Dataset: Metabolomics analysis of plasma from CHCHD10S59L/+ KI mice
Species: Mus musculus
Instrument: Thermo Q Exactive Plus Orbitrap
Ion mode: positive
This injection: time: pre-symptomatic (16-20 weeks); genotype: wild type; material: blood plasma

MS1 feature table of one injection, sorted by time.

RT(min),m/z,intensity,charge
6.81,207.890,1.0e6,-
6.81,216.064,5.4e5,-
6.81,578.206,4.2e5,-
6.82,798.616,4.9e5,1
6.82,444.795,3.5e5,-
6.82,293.849,4.5e5,-
6.83,123.928,7.4e5,-
6.83,188.069,3.8e5,-
6.83,442.797,9.9e5,-
6.83,358.836,5.5e5,-
6.83,61.041,4.5e5,-
6.83,592.213,3.3e5,-
6.84,190.912,7.8e5,-
6.84,114.893,5.0e5,-
6.85,526.759,1.1e6,-
6.85,280.819,6.2e5,-
6.85,828.533,3.1e5,1
6.86,61.041,4.8e5,-
6.86,790.578,4.2e5,1
6.86,520.282,3.4e5,1
6.86,482.326,5.9e5,1
6.88,61.041,4.2e5,-
6.88,518.266,4.1e5,1
6.89,818.609,6.9e5,1
6.89,554.256,5.3e5,-
6.89,533.327,4.1e5,-
6.90,83.061,1.1e6,-
6.90,480.310,1.1e6,1
6.90,804.532,6.6e5,1
6.90,86.097,6.0e5,-
6.90,766.578,1.6e6,1
6.90,820.624,9.4e5,1
6.91,824.619,8.3e5,1
6.91,409.284,4.3e5,1
6.91,225.971,1.6e6,1
6.91,114.032,1.2e6,1
6.91,125.000,6.3e5,-
6.91,58.066,3.9e5,-
6.92,830.573,2.0e6,1
6.92,133.032,9.5e5,1
6.92,104.053,6.3e5,-
6.92,868.528,3.8e5,-
6.92,98.985,5.5e5,-
6.94,820.588,2.2e6,1
6.95,847.547,1.8e6,-
6.95,838.633,6.4e5,1
6.95,516.250,6.9e5,1
6.95,796.623,1.6e6,1
6.95,125.000,1.2e6,-
6.95,338.245,3.5e5,-
6.95,60.045,3.4e5,-
6.96,479.298,1.0e6,1
6.96,533.327,4.2e5,-
6.97,98.985,9.3e5,-
6.97,828.554,1.4e6,-
6.97,830.556,4.6e5,-
6.98,132.066,3.1e5,-
6.98,792.593,2.3e6,1
6.98,842.515,3.9e5,1
6.99,106.087,1.6e6,-
6.99,83.061,1.3e6,-
6.99,829.558,6.7e5,-
6.99,834.546,6.3e5,1
6.99,492.250,6.2e5,-
6.99,60.045,3.8e5,-
6.99,118.087,2.1e6,-
6.99,88.076,1.3e6,-
6.99,125.000,1.2e6,-
7.00,61.041,6.4e5,-
7.00,72.082,3.6e5,-
7.00,794.571,8.6e5,1
7.03,786.589,1.2e6,-
7.03,149.101,8.1e5,-
7.03,792.556,6.8e5,1
7.03,824.535,4.3e5,-
7.03,125.000,1.6e6,-
7.03,851.577,7.8e5,1
7.03,151.116,5.1e5,-
7.04,74.097,5.7e5,-
7.04,112.076,5.1e5,-
7.04,237.088,4.1e5,-
7.04,850.575,1.7e6,-
7.05,452.279,3.1e5,-
7.05,122.925,1.3e6,-
7.05,800.656,6.4e5,1
7.05,802.539,4.9e5,1
7.05,826.601,4.4e5,1
7.05,173.093,3.3e5,-
7.06,778.542,8.5e5,1
7.06,766.578,4.5e5,1
7.06,840.579,3.7e5,1
7.06,768.557,1.1e6,1
7.06,834.589,1.0e6,1
7.06,743.582,4.8e5,-
7.06,744.592,4.7e5,1
7.07,74.097,5.5e5,-
7.07,106.087,1.5e6,-
7.07,88.076,1.2e6,-
7.07,61.041,5.8e5,-
7.07,838.574,3.9e5,1
7.08,798.603,1.7e6,1
7.08,742.578,8.3e5,-
7.08,74.061,4.6e5,-
7.10,468.346,4.1e5,-
7.10,125.000,2.2e6,-
7.10,98.985,1.7e6,-
7.11,798.567,5.4e5,1
7.11,786.034,3.8e5,-
7.11,118.087,2.2e6,-
7.11,149.101,8.4e5,-
7.11,160.061,3.3e5,-
7.12,151.116,6.8e5,-
7.12,787.189,4.0e5,-
7.13,770.609,1.1e6,1
7.14,772.624,2.0e6,1
7.14,804.553,4.6e5,1
7.15,820.526,2.1e6,1
7.15,810.545,1.0e6,1
7.16,343.297,1.3e6,-
7.16,794.512,1.1e6,1
7.16,114.092,5.7e5,-
7.16,807.560,1.2e6,-
7.16,381.253,3.6e5,-
7.17,344.300,3.8e5,-
7.17,789.548,3.3e5,-
7.17,217.108,3.2e5,-
7.18,144.066,1.6e6,1
7.18,761.137,3.2e5,1
7.19,207.106,5.9e5,-
7.19,166.087,4.3e5,-
7.19,177.096,3.4e5,-
7.20,170.118,5.7e5,-
7.20,781.056,5.1e5,1
7.20,155.107,4.2e5,-
7.20,149.024,3.9e5,-
7.20,132.066,3.3e5,-
7.20,789.044,3.0e5,-
7.21,759.115,7.0e5,1
7.21,758.010,5.6e5,-
7.21,58.065,4.2e5,-
7.21,857.576,3.8e5,-
7.21,60.081,3.5e5,-
7.21,820.552,1.5e6,1
7.21,192.069,5.4e5,-
7.21,825.587,3.1e5,-
7.22,162.076,1.4e6,-
7.22,758.020,8.0e5,1
7.22,856.572,7.7e5,-
7.22,147.085,6.2e5,-
7.22,759.145,3.7e5,-
7.22,822.604,7.0e5,1
7.22,112.076,6.5e5,-
7.23,144.066,1.8e6,-
7.23,171.150,5.0e5,-
7.23,814.598,3.5e5,-
7.23,158.118,3.3e5,-
7.23,824.582,6.0e5,-
7.23,778.539,3.3e5,-
7.23,864.516,3.3e5,-
7.24,826.599,8.1e5,1
7.24,86.061,5.8e5,-
7.24,718.577,3.3e5,1
7.24,842.594,7.5e5,-
7.24,840.578,4.5e5,-
7.24,804.606,4.4e5,-
7.24,427.819,4.1e5,2
7.25,782.515,5.1e5,1
7.25,806.572,4.2e5,-
7.25,808.587,3.2e5,1
7.25,822.566,1.4e6,1
7.25,754.540,8.9e5,1
7.25,426.811,3.9e5,2
7.26,770.513,2.4e6,1
7.26,854.532,9.3e5,-
7.26,72.082,5.0e5,-
7.27,818.585,2.0e6,-
7.27,838.537,8.8e5,1
7.27,122.925,4.7e5,-
7.27,855.536,4.0e5,1
7.28,768.497,5.1e5,1
7.28,772.527,2.5e6,1
7.28,400.795,5.1e5,2
7.28,98.985,4.2e5,-
7.28,836.521,4.1e5,1
7.29,74.097,6.1e5,1
7.30,796.554,2.2e6,1
7.30,72.082,6.1e5,-
7.30,70.066,3.2e5,-
7.31,812.551,1.5e6,1
7.31,720.593,6.5e5,1
7.31,61.041,4.7e5,-
7.31,777.585,4.4e5,1
7.32,74.097,7.6e5,-
7.32,802.562,4.4e5,1
7.33,838.564,8.2e5,-
7.33,720.557,6.6e5,1
7.33,803.602,1.3e6,-
7.33,325.167,9.0e5,2
7.33,413.803,6.7e5,2
7.33,786.567,6.5e5,1
